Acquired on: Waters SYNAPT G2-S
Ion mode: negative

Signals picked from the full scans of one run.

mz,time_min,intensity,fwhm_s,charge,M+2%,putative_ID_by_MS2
254.979,0.76,6.8e4,12,1,-,C6H7O9S-
216.908,0.76,4.1e4,20,-,-,
175.024,0.76,1.2e4,12,-,-,
232.882,0.76,5.4e3,17,-,-,
134.894,0.76,1.8e3,17,-,-,
191.019,0.85,8.2e5,13,1,-,
111.009,0.85,4.5e5,13,-,-,
167.020,0.85,1.9e5,13,1,-,
173.008,0.85,5.6e4,13,-,-,
129.019,0.85,4.5e4,17,1,-,
261.024,0.85,1.2e4,24,-,-,
205.034,0.85,7.3e3,12,-,-,
130.998,0.85,5.7e3,24,-,-,
125.024,0.85,4.5e3,20,-,-,
225.061,0.85,4.1e3,20,-,-,
182.996,0.85,2.6e3,17,-,-,
119.035,0.85,1.6e3,17,-,-,
174.040,0.85,1.5e3,17,-,-,
243.060,0.91,3.0e3,17,-,-,
194.959,0.91,2.7e3,12,-,-,
247.837,0.91,2.2e3,17,-,-,
405.023,0.98,2.6e4,12,1,-,
310.965,0.98,1.8e4,15,1,-,
435.951,0.98,6.5e3,15,-,-,
430.912,0.98,5.2e3,12,-,-,
452.893,0.98,2.8e3,12,-,-,
363.876,0.98,2.7e3,16,-,-,
341.894,0.98,2.3e3,15,-,-,
442.975,0.98,2.1e3,12,-,-,
188.985,0.98,1.7e3,12,-,-,
332.947,1.04,1.1e4,16,-,-,
427.004,1.04,8.1e3,16,-,-,
448.985,1.04,3.2e3,16,-,-,
151.026,1.04,1.8e3,16,-,-,
258.989,1.04,1.5e3,16,-,-,
354.928,1.04,1.4e3,20,-,-,
227.995,1.10,4.8e4,20,1,4,C8H6NO5S-
128.035,1.10,5.1e3,15,-,-,
387.013,1.10,3.1e3,12,-,-,
148.040,1.10,3.1e3,20,-,-,
347.942,1.10,2.6e3,20,-,-,
365.130,1.10,1.9e3,20,1,-,
195.032,1.10,1.6e3,15,-,-,
408.993,1.10,1.6e3,20,-,-,
188.055,1.10,1.5e3,16,-,-,
189.039,1.18,1.2e4,13,-,-,
221.065,1.18,1.0e4,13,-,-,
222.990,1.18,9.0e3,16,-,-,
302.049,1.18,4.1e3,16,-,-,
240.049,1.18,4.0e3,13,-,-,
342.040,1.18,3.5e3,16,-,-,
260.021,1.24,9.1e4,16,1,-,
282.002,1.24,2.7e4,16,-,-,
218.995,1.24,6.7e3,16,-,-,
147.029,1.24,4.0e3,16,-,-,
117.019,1.24,2.8e3,16,-,-,
379.968,1.24,2.7e3,13,-,-,
180.066,1.24,2.4e3,16,1,-,
301.052,1.24,2.3e3,16,-,-,
190.965,1.24,1.8e3,16,-,-,
418.104,1.24,1.8e3,16,-,-,
225.061,1.32,4.3e4,16,-,-,
197.067,1.32,3.4e4,16,1,1,
192.980,1.32,1.3e4,16,-,-,
263.020,1.32,8.9e3,16,-,-,
154.062,1.32,3.2e3,16,-,-,
191.002,1.32,2.4e3,25,-,-,
229.068,1.32,2.3e3,20,-,-,
127.051,1.32,1.6e3,16,-,-,
183.051,1.32,1.5e3,12,-,-,
216.032,1.37,2.5e4,12,1,-,
103.040,1.37,2.1e3,25,-,-,
188.985,1.37,1.6e3,16,-,-,
324.070,1.45,2.1e4,15,1,-,
188.002,1.45,6.7e3,20,1,-,
232.027,1.45,5.7e3,15,-,-,
167.034,1.45,2.8e3,15,-,-,
161.045,1.45,2.3e3,20,-,-,
392.055,1.45,2.1e3,15,-,-,
346.051,1.45,1.5e3,20,-,-,
182.045,1.51,1.2e4,25,-,-,
144.066,1.51,8.0e3,16,-,-,
138.056,1.51,7.3e3,16,-,-,
180.052,1.51,7.0e3,16,-,-,
142.051,1.51,3.0e3,16,-,-,
102.056,1.51,1.6e3,15,-,-,
215.103,1.57,1.0e4,15,-,-,
204.981,1.57,7.2e3,20,-,-,
230.048,1.57,4.9e3,15,-,-,
319.064,1.57,3.3e3,15,-,-,
164.071,1.57,2.8e3,15,-,-,
381.009,1.57,1.9e3,25,-,-,
174.955,1.57,1.5e3,44,-,-,
181.036,1.65,1.2e5,13,-,-,
383.115,1.65,1.3e4,12,1,-,
258.006,1.65,1.0e4,20,1,-,C9H8NO6S-
138.031,1.65,6.3e3,25,-,-,
219.076,1.65,3.3e3,25,-,-,
300.984,1.65,1.5e3,12,-,-,
385.059,1.70,4.6e3,25,-,-,
315.069,1.70,2.4e3,37,-,-,
165.041,1.78,1.6e5,20,-,-,
197.067,1.78,5.6e4,12,-,-,C7H9N4O3-
264.053,1.78,1.4e4,21,-,-,
197.045,1.78,1.1e4,17,-,-,
222.990,1.78,7.2e3,12,-,-,
147.066,1.78,5.1e3,12,-,-,
263.021,1.78,3.8e3,17,-,-,
154.050,1.78,2.1e3,12,-,-,
227.996,1.84,1.1e5,20,1,3,C8H6NO5S-
158.082,1.84,2.3e4,29,-,-,
241.975,1.84,5.2e3,17,-,-,
245.113,1.84,4.5e3,20,-,-,
355.085,1.84,4.3e3,25,-,-,
116.071,1.84,3.5e3,12,-,-,
162.021,1.84,3.3e3,33,-,-,
164.035,1.84,2.4e3,20,-,-,
220.975,1.84,2.2e3,17,-,-,
294.063,1.84,2.0e3,13,-,-,
173.081,1.84,1.6e3,33,-,-,
195.052,1.92,7.3e5,17,-,-,C7H7N4O3-
279.096,1.92,8.3e4,12,-,-,
303.069,1.92,3.2e4,12,-,-,
274.000,1.92,3.1e4,20,-,-,
137.023,1.92,1.5e4,15,-,-,
148.040,1.92,1.2e4,15,-,-,
145.062,1.92,1.2e4,15,-,-,
278.068,1.92,1.1e4,15,-,-,
357.078,1.92,5.1e3,29,-,-,
131.035,1.92,4.1e3,20,-,-,
161.045,1.92,4.0e3,12,-,-,
377.140,1.92,3.8e3,41,1,-,
368.094,1.92,3.3e3,20,-,-,
249.005,1.92,2.6e3,12,-,-,
277.036,1.92,2.0e3,15,-,-,
435.135,1.92,1.8e3,20,-,-,
324.069,1.98,2.3e5,12,-,-,
218.996,1.98,9.8e4,12,-,-,
246.990,1.98,2.6e4,20,1,-,
162.055,1.98,2.4e4,20,-,-,
346.051,1.98,2.3e4,17,-,-,
343.063,1.98,9.9e3,17,-,-,
193.035,1.98,8.8e3,17,-,-,
167.034,1.98,7.3e3,20,-,-,
147.032,1.98,7.2e3,20,-,-,
153.019,1.98,5.3e3,17,-,-,
232.974,1.98,4.6e3,20,-,-,
354.081,1.98,4.3e3,24,-,-,
329.083,1.98,4.0e3,20,-,-,
124.016,1.98,3.8e3,12,-,-,
246.006,1.98,3.6e3,20,-,-,
256.026,1.98,2.6e3,24,-,-,
233.101,1.98,2.0e3,20,-,-,
433.038,1.98,1.8e3,25,-,-,
230.996,2.04,2.1e5,16,-,-,
204.980,2.04,2.0e5,16,-,-,
375.125,2.04,9.4e4,16,1,-,
361.146,2.04,8.6e4,12,1,-,
150.056,2.04,6.2e4,16,-,-,
151.040,2.04,2.8e4,16,-,-,
125.024,2.04,2.3e4,20,-,-,
230.011,2.04,1.9e4,20,-,-,
211.060,2.04,1.2e4,20,-,-,
233.011,2.04,1.0e4,16,-,-,
227.102,2.04,8.2e3,12,-,-,
363.161,2.04,7.4e3,29,1,-,
413.103,2.04,6.8e3,20,-,-,
397.107,2.04,6.6e3,20,-,-,
145.050,2.04,6.2e3,29,-,-,
267.095,2.04,5.8e3,24,-,-,
399.088,2.04,4.3e3,16,-,-,
292.083,2.04,3.9e3,20,-,-,
383.093,2.04,3.6e3,16,-,-,
271.080,2.04,3.5e3,12,-,-,
217.016,2.04,3.2e3,17,-,-,
415.118,2.04,3.1e3,29,-,-,
123.009,2.04,2.7e3,37,-,-,
187.060,2.04,2.5e3,20,-,-,
393.132,2.04,2.3e3,34,-,-,
429.097,2.04,1.5e3,25,-,-,
209.044,2.04,1.5e3,29,-,-,
188.985,2.12,8.2e5,20,-,-,C6H5O5S-
109.029,2.12,1.1e5,13,-,-,C6H5O2-
121.029,2.12,9.6e4,25,-,-,
303.015,2.12,8.3e4,17,-,-,
181.050,2.12,3.0e4,17,-,-,
371.093,2.12,2.2e4,29,1,-,
305.030,2.12,1.6e4,17,-,-,
543.125,2.12,1.6e4,25,1,-,
353.083,2.12,8.1e3,20,-,-,
157.050,2.12,8.0e3,20,-,-,
258.990,2.12,6.4e3,32,1,-,
285.143,2.12,6.2e3,29,-,-,
415.155,2.12,6.0e3,24,-,-,
191.055,2.12,5.6e3,17,-,-,
393.075,2.12,5.2e3,20,-,-,
179.034,2.12,4.7e3,20,-,-,
465.096,2.12,3.4e3,13,-,-,
379.156,2.12,3.3e3,41,-,-,
401.140,2.12,3.0e3,32,1,-,
565.108,2.12,2.4e3,25,-,-,
135.045,2.12,2.2e3,36,-,-,
417.170,2.12,1.8e3,32,-,-,
359.094,2.12,1.8e3,32,-,-,
355.099,2.12,1.6e3,41,-,-,
261.005,2.18,2.2e5,17,1,4,
273.005,2.18,1.6e5,12,-,-,C10H9O7S-
193.049,2.18,4.6e4,17,-,-,
199.096,2.18,1.2e4,17,-,-,
317.030,2.18,8.3e3,13,-,-,
359.129,2.18,8.3e3,17,1,-,
247.026,2.18,7.3e3,17,-,-,
447.052,2.18,6.5e3,17,-,-,
163.039,2.18,5.9e3,17,-,-,
134.037,2.18,5.6e3,17,-,-,
341.083,2.18,4.4e3,34,-,-,
277.000,2.18,4.4e3,17,-,-,
304.083,2.18,2.8e3,17,-,-,
149.060,2.18,2.7e3,45,-,-,
405.170,2.18,2.4e3,25,-,-,
333.115,2.18,2.3e3,20,-,-,
303.141,2.18,1.8e3,25,-,-,
317.084,2.18,1.8e3,13,-,-,
419.150,2.18,1.6e3,53,-,-,
369.077,2.26,6.3e4,20,-,-,
261.086,2.26,8.7e3,24,-,-,
215.091,2.26,7.5e3,12,-,-,
259.116,2.26,7.5e3,17,-,-,
255.086,2.26,6.3e3,29,-,-,
220.060,2.26,4.7e3,25,-,-,
385.108,2.26,3.0e3,29,-,-,
195.065,2.26,3.0e3,29,-,-,
399.123,2.26,2.7e3,25,-,-,
429.131,2.26,2.5e3,37,-,-,
425.102,2.26,1.8e3,49,-,-,
212.002,2.32,6.5e6,17,1,-,
218.996,2.32,2.6e5,17,-,-,
275.020,2.32,8.3e4,17,-,-,
132.045,2.32,7.5e4,20,-,-,
203.001,2.32,2.9e4,25,-,-,
245.010,2.32,2.1e4,17,-,-,
139.040,2.32,2.0e4,13,-,-,
230.995,2.32,1.6e4,17,-,-,
161.023,2.32,2.0e3,20,-,-,
178.050,2.40,1.7e6,20,1,-,C9H8NO3-
263.101,2.40,9.8e5,12,-,-,Phenylacetylglutamine; C13H16N2O4 [M-H]-
145.062,2.40,2.4e5,12,-,-,C5H9N2O3-
338.084,2.40,9.6e4,20,-,-,
250.070,2.40,2.8e4,25,-,-,
127.051,2.40,2.1e4,12,-,-,
175.024,2.40,1.6e4,66,1,-,
322.090,2.40,1.4e4,20,-,-,
289.035,2.40,1.1e4,20,-,-,
383.040,2.40,9.3e3,16,-,-,
399.160,2.40,8.0e3,17,1,-,
128.035,2.40,5.7e3,16,-,-,
206.081,2.40,5.0e3,45,-,-,
160.040,2.40,4.5e3,25,-,-,
306.098,2.40,3.9e3,24,-,-,
217.106,2.40,3.4e3,29,-,-,
165.055,2.40,1.7e3,29,-,-,
241.117,2.46,4.2e5,17,1,-,C11H17N2O4-
287.020,2.46,2.8e5,17,-,-,
413.139,2.46,7.0e4,12,1,-,
207.065,2.46,1.7e4,25,-,-,
373.108,2.46,1.6e4,20,1,-,
357.114,2.46,1.6e4,25,-,-,
173.045,2.46,1.3e4,25,-,-,
335.130,2.46,9.3e3,20,-,-,
401.176,2.46,8.1e3,17,1,-,
525.115,2.46,5.1e3,37,-,-,
191.056,2.46,4.8e3,20,-,-,
395.091,2.46,4.7e3,33,1,-,
361.109,2.46,2.7e3,25,-,-,
197.128,2.46,2.2e3,24,-,-,
551.121,2.46,2.2e3,24,-,-,
369.112,2.46,2.1e3,37,-,-,
197.081,2.46,1.7e3,57,-,-,
191.033,2.46,1.5e3,37,-,-,
150.056,2.52,3.6e4,15,-,-,
242.011,2.52,2.1e4,15,-,-,
393.044,2.52,1.3e4,12,-,-,
415.027,2.52,1.2e4,15,1,-,
371.130,2.52,2.9e3,25,-,-,
301.036,2.52,2.4e3,24,-,-,
131.036,2.52,2.0e3,25,-,-,
153.092,2.52,2.0e3,37,-,-,
367.098,2.60,7.7e4,20,1,-,
193.034,2.60,2.9e4,17,-,-,
194.045,2.60,1.9e4,28,1,-,
215.091,2.60,1.4e4,17,-,-,
181.050,2.60,1.3e4,17,-,-,
259.026,2.60,1.1e4,25,-,-,
137.060,2.60,6.9e3,20,-,-,
299.074,2.60,4.6e3,25,-,-,
389.080,2.60,4.2e3,17,-,-,
237.073,2.60,4.1e3,20,-,-,
435.084,2.60,3.8e3,32,-,-,
337.088,2.60,3.5e3,12,-,-,
177.054,2.60,3.5e3,44,-,-,
439.116,2.60,2.1e3,17,-,-,
311.074,2.60,1.7e3,20,-,-,
201.112,2.66,4.4e4,17,-,-,
193.047,2.66,2.4e4,25,-,-,
130.087,2.66,7.0e3,12,-,-,
379.098,2.66,6.7e3,17,-,-,
343.135,2.66,5.8e3,17,-,-,
347.130,2.66,4.2e3,17,-,-,
341.119,2.66,3.0e3,20,-,-,
411.123,2.66,1.5e3,24,-,-,
225.111,2.66,1.5e3,32,-,-,
245.137,2.66,1.5e3,28,-,-,
203.001,2.74,2.9e5,13,1,4,C7H7O5S-
350.084,2.74,9.2e4,13,1,-,
345.151,2.74,4.5e4,17,-,-,
239.088,2.74,3.6e4,32,-,-,
123.045,2.74,3.2e4,25,-,-,
113.024,2.74,1.2e4,69,-,-,
264.085,2.74,9.1e3,17,-,-,
418.070,2.74,8.6e3,17,-,-,
183.065,2.74,7.5e3,32,-,-,
199.096,2.74,7.2e3,17,-,-,
427.117,2.74,6.9e3,20,1,-,
221.078,2.74,4.4e3,28,-,-,
372.065,2.74,4.2e3,17,-,-,
205.048,2.74,3.9e3,24,-,-,
403.155,2.74,3.6e3,57,-,-,
179.069,2.74,3.4e3,24,-,-,
349.146,2.74,2.4e3,20,-,-,
449.099,2.74,2.2e3,24,-,-,
331.118,2.80,6.5e4,13,-,-,
427.191,2.80,2.4e4,17,1,-,
243.122,2.80,1.2e4,28,-,-,
363.125,2.80,6.0e3,13,-,-,
265.104,2.80,4.9e3,28,-,-,
495.177,2.80,3.2e3,28,-,-,
429.206,2.80,3.0e3,53,-,-,
385.106,2.80,2.6e3,13,-,-,
187.007,2.88,5.3e6,12,1,-,
107.050,2.88,4.0e5,12,1,-,
173.081,2.88,8.4e3,12,-,-,
192.066,2.88,3.0e3,17,-,-,
351.067,2.88,2.0e3,20,-,-,
495.216,2.94,4.9e4,24,-,-,
273.006,2.94,1.4e4,12,-,-,C10H9O7S-
557.251,2.94,1.2e4,28,-,-,
195.064,2.94,2.7e3,17,-,-,
225.075,2.94,2.6e3,33,-,-,
203.001,2.99,4.2e4,12,-,-,C7H7O5S-
373.110,2.99,1.1e4,17,-,-,
395.092,2.99,6.6e3,12,-,-,
123.045,2.99,6.3e3,12,-,-,
459.145,2.99,5.9e3,20,-,-,
481.126,2.99,1.7e3,52,-,-,
254.993,2.99,1.6e3,12,-,-,
227.127,2.99,1.5e3,40,-,-,
342.098,3.07,2.1e5,13,1,-,
255.134,3.07,9.1e4,20,-,-,
375.125,3.07,4.1e4,17,-,-,
145.062,3.07,2.4e4,17,-,-,
397.108,3.07,1.2e4,20,-,-,
401.139,3.07,7.1e3,25,-,-,
557.053,3.07,5.8e3,17,-,-,
287.147,3.07,3.0e3,20,-,-,
215.092,3.07,2.9e3,17,-,-,
199.097,3.07,2.9e3,25,-,-,
343.136,3.07,2.8e3,13,-,-,
383.094,3.07,2.7e3,20,-,-,
579.033,3.07,2.1e3,17,-,-,
447.217,3.07,2.1e3,17,-,-,
231.122,3.07,1.9e3,37,-,-,
257.138,3.07,1.5e3,13,-,-,
185.081,3.13,9.2e4,21,-,-,
207.063,3.13,4.7e4,20,-,-,
401.177,3.13,4.2e3,17,-,-,
165.056,3.13,2.8e3,20,-,-,
203.070,3.13,2.6e3,12,-,-,
171.102,3.13,2.5e3,25,-,-,
206.082,3.13,2.2e3,24,-,-,
212.001,3.21,1.9e4,13,1,-,
239.089,3.21,1.8e4,17,-,-,C10H16NaO5-
267.133,3.21,7.7e3,20,1,-,
243.122,3.21,7.5e3,20,-,-,
497.232,3.21,5.5e3,21,-,-,
265.104,3.21,3.4e3,28,-,-,
357.115,3.21,2.9e3,21,-,-,
299.020,3.21,2.4e3,17,-,-,
381.114,3.21,2.0e3,21,1,-,
181.087,3.21,1.7e3,23,-,-,
399.143,3.27,2.3e3,17,-,-,
341.121,3.27,2.0e3,25,-,-,
249.075,3.27,1.9e3,17,-,-,
363.161,3.35,4.2e4,12,-,-,
439.154,3.35,1.8e4,12,1,11,
431.147,3.35,5.8e3,15,-,-,
403.155,3.35,3.1e3,23,1,-,
159.102,3.35,2.9e3,28,-,-,
539.240,3.35,2.0e3,15,-,-,
285.131,3.35,1.8e3,15,-,-,
507.139,3.35,1.7e3,15,-,-,
